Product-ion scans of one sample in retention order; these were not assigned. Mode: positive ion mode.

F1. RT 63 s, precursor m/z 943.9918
mz <- c(199.055, 287.077, 294.983, 436.824, 502.886, 590.610, 590.977, 626.036, 626.341, 638.656, 667.534, 680.436, 713.000, 744.632, 781.966, 922.015, 923.012, 943.994)
intensity <- c(6, 5, 6, 6, 7, 9, 7, 5, 12, 5, 10, 9, 7, 7, 6, 6, 5, 100)

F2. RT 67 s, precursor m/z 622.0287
mz <- c(244.150, 293.014, 307.094, 335.081, 352.819, 374.018, 393.968, 427.044, 428.009, 435.891, 453.007, 457.984, 477.989, 485.192, 489.484, 540.025, 605.214, 622.031)
intensity <- c(8, 8, 6, 6, 5, 5, 8, 5, 9, 9, 8, 6, 6, 5, 12, 16, 7, 100)

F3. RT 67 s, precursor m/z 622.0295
mz <- c(228.982, 250.157, 285.043, 294.146, 335.087, 344.962, 399.211, 416.950, 418.031, 423.156, 437.118, 451.116, 476.003, 477.981, 540.000, 554.085, 558.009, 622.027)
intensity <- c(6, 7, 9, 8, 9, 8, 7, 8, 7, 6, 6, 8, 6, 9, 29, 6, 13, 100)

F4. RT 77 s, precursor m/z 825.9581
mz <- c(249.162, 261.117, 347.027, 386.969, 478.422, 499.043, 544.053, 550.562, 578.044, 581.955, 582.093, 582.211, 590.090, 590.683, 645.936, 647.048, 822.017, 825.961)
intensity <- c(8, 8, 7, 7, 11, 8, 7, 7, 7, 10, 7, 6, 9, 6, 7, 6, 9, 100)

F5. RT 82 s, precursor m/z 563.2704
mz <- c(192.034, 249.155, 250.165, 299.049, 307.006, 319.993, 323.920, 337.103, 338.105, 358.090, 388.017, 442.910, 442.946, 451.181, 460.955, 490.098, 524.052, 545.954)
intensity <- c(7, 100, 16, 13, 9, 11, 7, 13, 12, 9, 10, 16, 10, 9, 9, 10, 9, 9)

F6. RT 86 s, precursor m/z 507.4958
mz <- c(203.023, 230.907, 247.053, 249.157, 250.174, 275.030, 281.132, 283.108, 333.005, 341.012, 341.106, 348.109, 355.024, 362.948, 439.226, 470.152, 491.842, 505.323)
intensity <- c(11, 9, 8, 100, 15, 9, 13, 8, 9, 9, 13, 13, 8, 19, 10, 8, 10, 9)

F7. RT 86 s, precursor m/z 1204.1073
mz <- c(198.863, 283.106, 317.140, 576.003, 674.529, 682.800, 755.336, 775.418, 792.928, 816.417, 863.197, 904.903, 931.061, 943.986, 944.999, 994.061, 1000.854, 1113.438)
intensity <- c(10, 100, 15, 9, 16, 10, 13, 9, 17, 11, 10, 10, 12, 70, 29, 11, 11, 10)

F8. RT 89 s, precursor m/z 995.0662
mz <- c(238.074, 283.106, 293.236, 470.912, 502.982, 568.503, 583.079, 619.868, 652.717, 655.459, 664.935, 674.949, 710.825, 742.218, 785.108, 922.012, 923.006, 924.024)
intensity <- c(6, 17, 4, 5, 5, 6, 5, 4, 6, 5, 4, 5, 5, 6, 5, 100, 26, 5)

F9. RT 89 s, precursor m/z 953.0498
mz <- c(282.979, 283.104, 305.154, 425.485, 468.919, 502.773, 548.074, 556.990, 603.965, 614.725, 654.928, 691.638, 694.999, 702.941, 703.925, 713.871, 868.780, 922.008)
intensity <- c(20, 21, 11, 13, 12, 11, 11, 14, 14, 21, 16, 15, 15, 12, 11, 14, 14, 100)

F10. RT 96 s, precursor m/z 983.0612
mz <- c(214.142, 220.122, 253.117, 256.044, 269.137, 280.947, 283.101, 523.023, 544.855, 613.006, 749.519, 763.952, 824.512, 908.647, 922.003, 923.005, 924.016, 925.002)
intensity <- c(6, 5, 5, 5, 4, 5, 8, 4, 4, 5, 8, 4, 5, 4, 100, 22, 10, 5)

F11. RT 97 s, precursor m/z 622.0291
mz <- c(204.981, 211.927, 224.027, 310.021, 315.068, 325.065, 355.931, 457.897, 473.059, 475.977, 522.222, 530.113, 540.008, 552.958, 558.009, 559.016, 567.866, 622.034)
intensity <- c(10, 7, 12, 6, 7, 5, 8, 8, 8, 5, 5, 6, 22, 6, 8, 9, 7, 100)

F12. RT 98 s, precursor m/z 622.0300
mz <- c(240.006, 291.932, 299.080, 313.941, 330.072, 333.940, 352.886, 360.324, 364.141, 377.909, 439.279, 446.448, 455.991, 477.984, 525.479, 540.017, 558.023, 622.030)
intensity <- c(9, 12, 8, 7, 9, 7, 10, 9, 7, 10, 7, 7, 7, 7, 12, 13, 10, 100)

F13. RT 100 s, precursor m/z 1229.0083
mz <- c(219.103, 309.159, 622.834, 724.924, 749.733, 757.898, 759.374, 786.915, 801.120, 854.866, 871.297, 943.953, 971.972, 1064.133, 1102.414, 1159.540, 1205.292, 1229.010)
intensity <- c(16, 18, 13, 13, 8, 12, 12, 14, 10, 18, 12, 29, 11, 9, 11, 16, 12, 100)

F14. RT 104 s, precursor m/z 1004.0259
mz <- c(338.940, 424.103, 432.983, 482.305, 670.906, 691.010, 694.971, 699.844, 744.697, 769.619, 823.116, 828.568, 896.816, 923.020, 943.999, 945.005, 945.988, 1000.416)
intensity <- c(11, 9, 10, 13, 13, 9, 9, 9, 10, 13, 9, 9, 8, 10, 100, 25, 9, 9)

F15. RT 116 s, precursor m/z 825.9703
mz <- c(378.903, 434.957, 480.798, 492.942, 509.025, 537.229, 560.836, 568.811, 582.008, 588.344, 592.848, 609.829, 647.973, 680.816, 691.172, 696.873, 822.003, 825.965)
intensity <- c(11, 12, 12, 12, 15, 13, 16, 12, 13, 15, 11, 11, 14, 14, 17, 14, 11, 100)

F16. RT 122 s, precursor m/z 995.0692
mz <- c(234.109, 251.076, 336.063, 537.916, 572.995, 621.470, 633.769, 700.753, 704.899, 724.918, 727.100, 728.888, 737.900, 795.144, 822.260, 922.006, 923.027, 923.996)
intensity <- c(11, 23, 8, 11, 9, 8, 10, 9, 11, 13, 12, 9, 8, 9, 8, 100, 44, 15)

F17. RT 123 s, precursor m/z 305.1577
mz <- c(222.883, 237.185, 239.957, 246.019, 267.122, 273.108, 276.005, 302.909, 303.231, 305.156)
intensity <- c(6, 9, 6, 9, 9, 5, 5, 5, 12, 100)

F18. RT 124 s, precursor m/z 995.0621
mz <- c(215.021, 305.001, 495.086, 681.573, 694.461, 696.525, 699.802, 705.765, 706.939, 711.132, 726.052, 733.561, 735.081, 746.984, 793.237, 836.033, 922.009, 923.021)
intensity <- c(9, 17, 10, 15, 12, 10, 9, 11, 11, 11, 10, 11, 9, 9, 10, 10, 100, 17)

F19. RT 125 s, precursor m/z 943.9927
mz <- c(323.223, 424.469, 448.980, 451.480, 539.950, 563.065, 653.957, 666.285, 669.209, 675.948, 695.856, 741.096, 759.055, 791.011, 816.832, 899.280, 922.034, 943.993)
intensity <- c(9, 7, 7, 11, 8, 9, 16, 8, 8, 9, 12, 8, 8, 6, 8, 9, 8, 100)

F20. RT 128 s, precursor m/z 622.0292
mz <- c(320.030, 362.077, 362.831, 363.978, 402.909, 467.105, 478.006, 478.136, 507.275, 516.220, 521.976, 532.091, 540.003, 542.044, 544.715, 558.009, 602.043, 622.028)
intensity <- c(7, 6, 5, 5, 6, 5, 6, 7, 5, 5, 7, 5, 27, 6, 7, 7, 6, 100)

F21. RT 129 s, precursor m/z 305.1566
mz <- c(195.002, 215.974, 221.150, 232.083, 238.085, 240.119, 275.002, 281.890, 289.068, 295.083, 305.157)
intensity <- c(5, 5, 3, 8, 4, 8, 6, 8, 2, 7, 100)

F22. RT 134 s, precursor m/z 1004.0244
mz <- c(254.064, 260.089, 301.078, 541.061, 555.872, 575.944, 584.933, 595.630, 627.472, 653.976, 670.862, 740.319, 792.786, 793.959, 809.802, 884.004, 943.992, 961.406)
intensity <- c(14, 11, 17, 13, 10, 12, 10, 15, 15, 10, 11, 19, 17, 12, 11, 11, 100, 15)

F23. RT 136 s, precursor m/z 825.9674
mz <- c(310.173, 413.262, 510.806, 552.028, 563.774, 571.985, 579.072, 581.031, 597.833, 603.932, 628.429, 645.079, 657.053, 671.749, 743.358, 822.037, 823.330, 825.964)
intensity <- c(16, 11, 9, 8, 8, 11, 12, 9, 9, 12, 13, 10, 11, 10, 8, 20, 18, 100)

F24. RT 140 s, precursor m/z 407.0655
mz <- c(176.030, 193.058, 213.961, 214.029, 215.027, 215.087, 215.116, 216.015, 216.033, 251.111, 267.013, 276.152, 278.986, 280.934, 323.957, 335.060, 392.117)
intensity <- c(7, 11, 10, 9, 100, 8, 6, 5, 6, 8, 4, 9, 7, 5, 12, 6, 9)

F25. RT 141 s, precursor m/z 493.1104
mz <- c(205.068, 213.034, 214.080, 215.029, 221.068, 229.973, 230.082, 235.082, 249.009, 256.943, 301.073, 302.077, 303.068, 339.202, 354.190, 361.219, 364.096, 364.148)
intensity <- c(13, 18, 19, 52, 19, 22, 14, 15, 15, 15, 100, 13, 12, 17, 26, 13, 14, 13)

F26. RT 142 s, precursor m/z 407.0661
mz <- c(215.030, 216.028, 216.040, 216.144, 217.020, 248.105, 274.983, 276.886, 279.017, 285.693, 286.976, 294.186, 311.915, 312.031, 339.161, 342.176)
intensity <- c(100, 6, 8, 4, 9, 4, 13, 9, 8, 9, 8, 10, 11, 5, 8, 11)

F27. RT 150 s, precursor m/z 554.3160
mz <- c(199.149, 213.067, 244.164, 301.154, 304.900, 311.159, 324.839, 341.214, 342.229, 370.960, 391.030, 425.880, 428.017, 444.278, 450.113, 460.172, 492.079, 532.957)
intensity <- c(14, 10, 26, 10, 9, 10, 11, 100, 13, 9, 9, 9, 11, 10, 11, 11, 10, 10)

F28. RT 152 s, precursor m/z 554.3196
mz <- c(205.021, 214.104, 244.168, 266.059, 301.071, 311.173, 313.115, 319.122, 325.090, 341.219, 342.235, 356.802, 356.961, 379.032, 446.107, 458.230, 501.063, 511.133)
intensity <- c(12, 11, 31, 14, 20, 10, 10, 11, 13, 100, 13, 12, 12, 13, 13, 17, 10, 10)

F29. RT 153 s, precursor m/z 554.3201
mz <- c(181.095, 214.071, 217.100, 230.158, 244.163, 245.176, 283.106, 308.199, 312.198, 326.204, 341.221, 342.215, 357.971, 394.073, 407.090, 426.164, 465.075, 483.163)
intensity <- c(11, 10, 16, 12, 42, 15, 15, 11, 16, 11, 100, 25, 12, 12, 11, 17, 12, 10)

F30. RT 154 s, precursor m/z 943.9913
mz <- c(228.040, 257.108, 301.082, 507.996, 534.696, 555.267, 561.252, 572.078, 586.628, 606.570, 618.228, 656.533, 737.502, 776.910, 796.052, 808.827, 860.764, 944.002)
intensity <- c(13, 10, 23, 10, 12, 10, 10, 12, 11, 12, 16, 11, 11, 10, 10, 18, 10, 100)

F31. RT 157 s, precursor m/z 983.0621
mz <- c(323.056, 523.204, 608.994, 639.145, 652.191, 704.487, 719.133, 748.034, 765.095, 772.492, 782.972, 784.042, 922.006, 922.357, 923.019, 927.136, 934.498, 935.389)
intensity <- c(9, 12, 7, 8, 6, 6, 6, 7, 9, 7, 10, 6, 100, 6, 23, 7, 9, 6)

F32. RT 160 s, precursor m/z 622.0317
mz <- c(300.159, 321.079, 350.133, 351.958, 366.168, 390.941, 395.015, 452.033, 455.145, 457.176, 459.153, 479.121, 508.556, 540.162, 542.022, 561.285, 607.018, 622.028)
intensity <- c(11, 9, 10, 7, 10, 9, 8, 8, 8, 9, 9, 7, 12, 10, 7, 7, 10, 100)

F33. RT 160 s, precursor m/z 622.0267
mz <- c(292.993, 299.140, 310.123, 333.009, 336.879, 353.970, 418.170, 423.162, 432.010, 478.818, 530.998, 540.012, 558.017, 559.023, 560.209, 563.099, 585.372, 622.029)
intensity <- c(7, 6, 8, 7, 7, 6, 6, 6, 8, 6, 7, 14, 11, 7, 6, 8, 7, 100)

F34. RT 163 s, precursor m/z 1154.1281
mz <- c(211.036, 231.027, 472.956, 589.112, 650.914, 697.724, 721.491, 743.595, 747.929, 756.526, 769.101, 815.993, 846.878, 857.374, 871.033, 894.899, 943.994, 944.988)
intensity <- c(12, 9, 12, 10, 10, 13, 14, 12, 15, 14, 9, 10, 12, 12, 10, 12, 100, 31)

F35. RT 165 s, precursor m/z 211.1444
mz <- c(183.148, 183.988, 184.153, 190.023, 193.138, 194.114, 195.118, 209.138, 211.141)
intensity <- c(55, 5, 26, 6, 9, 11, 8, 12, 100)

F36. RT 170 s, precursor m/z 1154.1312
mz <- c(175.059, 310.115, 365.782, 503.976, 552.445, 653.085, 689.117, 714.346, 738.103, 741.262, 754.775, 874.558, 925.268, 929.617, 943.988, 944.164, 944.994, 1147.311)
intensity <- c(8, 10, 7, 8, 10, 7, 6, 6, 10, 10, 11, 7, 7, 9, 100, 10, 32, 8)

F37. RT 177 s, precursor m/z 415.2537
mz <- c(202.109, 203.110, 211.097, 214.229, 216.123, 239.093, 250.085, 258.133, 275.167, 284.100, 299.001, 323.128, 343.151, 357.059, 359.179, 397.187, 398.159, 409.104)
intensity <- c(18, 11, 11, 14, 100, 13, 19, 13, 16, 11, 18, 13, 11, 12, 13, 15, 11, 13)

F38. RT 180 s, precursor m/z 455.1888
mz <- c(209.005, 212.118, 223.107, 233.099, 239.088, 240.090, 254.010, 256.156, 261.110, 280.072, 297.137, 312.222, 355.214, 387.062, 408.152, 414.193, 433.145, 440.169)
intensity <- c(10, 9, 11, 13, 100, 14, 12, 9, 11, 11, 11, 9, 15, 9, 11, 11, 9, 13)

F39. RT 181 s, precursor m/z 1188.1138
mz <- c(245.133, 251.083, 267.109, 268.113, 283.083, 592.421, 606.095, 713.894, 745.470, 764.086, 836.153, 890.251, 943.985, 944.997, 978.049, 1050.384, 1057.621, 1085.676)
intensity <- c(10, 12, 100, 42, 12, 12, 11, 10, 13, 14, 10, 15, 66, 21, 11, 12, 10, 10)

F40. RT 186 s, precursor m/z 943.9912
mz <- c(257.924, 263.172, 267.106, 289.140, 301.122, 340.194, 368.162, 392.043, 492.879, 572.118, 598.488, 626.231, 663.191, 713.484, 755.202, 822.959, 922.020, 943.999)
intensity <- c(15, 12, 28, 14, 12, 10, 14, 12, 10, 10, 16, 12, 11, 16, 11, 13, 13, 100)

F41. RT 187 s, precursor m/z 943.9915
mz <- c(250.126, 267.103, 475.230, 505.128, 507.878, 517.175, 575.683, 601.837, 634.520, 638.055, 641.476, 668.159, 675.370, 704.491, 743.018, 766.826, 839.084, 943.993)
intensity <- c(12, 8, 10, 9, 8, 11, 13, 9, 9, 11, 12, 9, 9, 8, 8, 8, 9, 100)

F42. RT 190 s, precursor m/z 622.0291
mz <- c(243.112, 274.929, 306.010, 307.073, 312.052, 312.147, 373.958, 379.088, 405.073, 432.214, 456.988, 463.115, 477.170, 539.999, 557.174, 563.111, 585.062, 622.028)
intensity <- c(11, 9, 11, 9, 7, 8, 9, 7, 8, 9, 7, 10, 8, 10, 9, 7, 9, 100)

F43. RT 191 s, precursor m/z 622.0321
mz <- c(266.848, 267.117, 269.095, 299.050, 322.090, 353.906, 388.102, 394.206, 404.250, 475.985, 477.974, 510.025, 526.217, 540.001, 549.227, 565.312, 580.144, 622.025)
intensity <- c(10, 17, 12, 9, 11, 10, 8, 9, 9, 13, 10, 9, 10, 13, 9, 8, 8, 100)

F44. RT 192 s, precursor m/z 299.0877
mz <- c(199.055, 208.072, 208.106, 211.033, 211.061, 217.070, 236.060, 238.072, 239.053, 240.064, 240.833, 241.064, 253.081, 255.065, 260.956, 281.077, 281.993, 282.065)
intensity <- c(9, 12, 12, 14, 14, 8, 11, 53, 39, 15, 4, 10, 13, 7, 7, 100, 10, 11)

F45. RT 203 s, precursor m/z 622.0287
mz <- c(183.950, 211.136, 213.121, 230.113, 235.004, 268.068, 308.199, 312.084, 321.008, 341.045, 393.980, 429.174, 442.833, 512.164, 540.009, 558.026, 575.289, 622.027)
intensity <- c(8, 7, 11, 10, 7, 9, 8, 10, 7, 8, 8, 9, 7, 8, 26, 9, 10, 100)

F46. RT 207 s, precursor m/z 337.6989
mz <- c(182.992, 206.143, 207.052, 213.068, 219.209, 242.167, 244.120, 256.263, 265.058, 281.151, 293.141, 293.210, 299.128, 302.166, 319.108, 319.195, 331.159, 336.112)
intensity <- c(46, 60, 47, 68, 76, 52, 38, 47, 49, 54, 100, 55, 52, 44, 49, 76, 40, 44)

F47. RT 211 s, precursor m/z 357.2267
mz <- c(184.128, 196.091, 196.971, 198.143, 202.107, 216.123, 240.109, 247.967, 251.074, 261.063, 261.147, 277.111, 284.145, 292.022, 294.047, 337.178, 341.250, 355.206)
intensity <- c(13, 13, 10, 18, 26, 100, 24, 10, 10, 10, 10, 11, 10, 12, 14, 13, 10, 12)

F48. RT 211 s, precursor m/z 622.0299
mz <- c(209.024, 267.055, 283.139, 284.118, 305.132, 306.060, 328.111, 343.121, 344.111, 346.946, 363.062, 438.057, 444.146, 478.007, 540.011, 541.009, 615.815, 622.028)
intensity <- c(9, 16, 11, 9, 9, 8, 9, 9, 10, 12, 9, 9, 10, 9, 24, 13, 9, 100)

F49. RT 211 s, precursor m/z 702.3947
mz <- c(207.112, 226.975, 274.051, 337.100, 341.213, 354.139, 355.067, 357.061, 398.069, 408.936, 446.129, 449.188, 475.041, 494.168, 547.158, 610.134, 637.192, 702.402)
intensity <- c(8, 7, 11, 10, 7, 7, 6, 6, 7, 6, 6, 6, 9, 7, 6, 6, 6, 100)

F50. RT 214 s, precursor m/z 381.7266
mz <- c(175.096, 208.080, 215.061, 231.061, 251.046, 256.111, 257.033, 274.969, 279.051, 280.140, 319.154, 327.160, 334.143, 336.009, 346.984, 359.182, 363.125, 365.136)
intensity <- c(35, 30, 49, 32, 40, 54, 34, 31, 44, 42, 39, 48, 30, 38, 46, 100, 34, 44)

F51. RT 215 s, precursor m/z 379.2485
mz <- c(196.084, 216.152, 218.105, 221.072, 227.098, 240.123, 251.122, 254.153, 257.034, 260.133, 287.152, 293.061, 299.214, 301.182, 324.015, 339.226, 340.223, 359.185)
intensity <- c(100, 74, 88, 79, 83, 78, 69, 64, 73, 65, 66, 68, 81, 67, 63, 88, 85, 100)

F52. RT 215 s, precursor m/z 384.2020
mz <- c(223.122, 228.096, 243.123, 262.129, 265.147, 266.076, 275.132, 281.925, 307.160, 323.211, 334.763, 338.169, 341.275, 365.160, 366.084, 381.188, 381.211, 381.694)
intensity <- c(42, 39, 48, 66, 54, 43, 59, 42, 66, 56, 47, 100, 42, 39, 39, 80, 62, 39)

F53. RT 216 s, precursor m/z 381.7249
mz <- c(183.148, 184.154, 193.141, 230.906, 232.097, 235.114, 257.190, 276.083, 301.074, 303.139, 303.973, 306.159, 322.303, 325.271, 340.238, 346.213, 359.181, 360.182)
intensity <- c(55, 68, 68, 58, 58, 56, 62, 60, 69, 52, 73, 69, 55, 60, 77, 53, 100, 83)

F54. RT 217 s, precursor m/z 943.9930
mz <- c(291.737, 339.979, 443.227, 467.110, 480.476, 577.074, 642.698, 667.192, 725.023, 743.073, 760.014, 763.856, 781.081, 791.318, 849.080, 921.976, 939.446, 943.998)
intensity <- c(11, 10, 10, 12, 9, 11, 8, 9, 9, 12, 9, 10, 9, 9, 8, 9, 8, 100)

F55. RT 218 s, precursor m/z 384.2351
mz <- c(178.121, 183.149, 184.153, 200.139, 203.120, 205.131, 242.109, 242.206, 248.089, 249.106, 290.929, 290.982, 297.024, 300.929, 357.192, 367.224, 371.231, 381.189)
intensity <- c(10, 37, 20, 5, 5, 100, 5, 4, 4, 7, 4, 3, 4, 4, 4, 4, 4, 4)

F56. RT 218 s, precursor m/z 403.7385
mz <- c(196.089, 205.118, 267.014, 271.130, 272.130, 277.095, 292.207, 311.138, 319.156, 322.162, 322.926, 325.192, 350.174, 365.151, 365.194, 375.156, 381.190, 401.338)
intensity <- c(94, 38, 41, 64, 38, 38, 44, 56, 47, 42, 42, 34, 49, 51, 34, 44, 100, 34)

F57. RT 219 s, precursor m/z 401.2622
mz <- c(174.073, 179.073, 195.110, 205.136, 206.928, 219.051, 258.125, 261.130, 270.908, 271.127, 289.098, 303.113, 329.171, 332.369, 341.141, 381.189, 382.198, 393.219)
intensity <- c(100, 60, 80, 54, 57, 71, 54, 87, 51, 68, 70, 59, 66, 62, 57, 77, 60, 97)

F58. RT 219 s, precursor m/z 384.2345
mz <- c(183.106, 183.150, 183.224, 184.155, 195.119, 199.020, 205.130, 207.008, 251.124, 257.117, 271.996, 274.069, 304.210, 340.191, 365.223, 366.212, 367.226, 376.225)
intensity <- c(4, 68, 4, 20, 4, 5, 100, 3, 4, 8, 4, 3, 5, 5, 4, 3, 8, 6)

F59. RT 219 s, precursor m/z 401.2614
mz <- c(200.045, 207.087, 220.127, 221.137, 251.083, 261.137, 275.975, 285.140, 292.081, 300.107, 302.146, 305.157, 306.153, 307.165, 330.990, 367.981, 393.205, 399.211)
intensity <- c(65, 53, 75, 100, 64, 68, 61, 68, 59, 66, 72, 88, 68, 71, 57, 63, 64, 52)

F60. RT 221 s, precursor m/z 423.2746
mz <- c(169.107, 224.170, 244.096, 247.091, 256.095, 262.120, 288.114, 288.851, 289.990, 294.183, 311.100, 354.177, 360.254, 367.105, 391.196, 403.117, 409.233, 411.172)
intensity <- c(66, 50, 51, 43, 56, 70, 52, 71, 67, 58, 100, 44, 57, 47, 52, 59, 60, 44)

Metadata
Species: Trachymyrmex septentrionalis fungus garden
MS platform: maXis
Method: C18 reversed phase, ESI, maXis Q-TOF
Material: fungus garden
Extract: dichloromethane/methanol
Study: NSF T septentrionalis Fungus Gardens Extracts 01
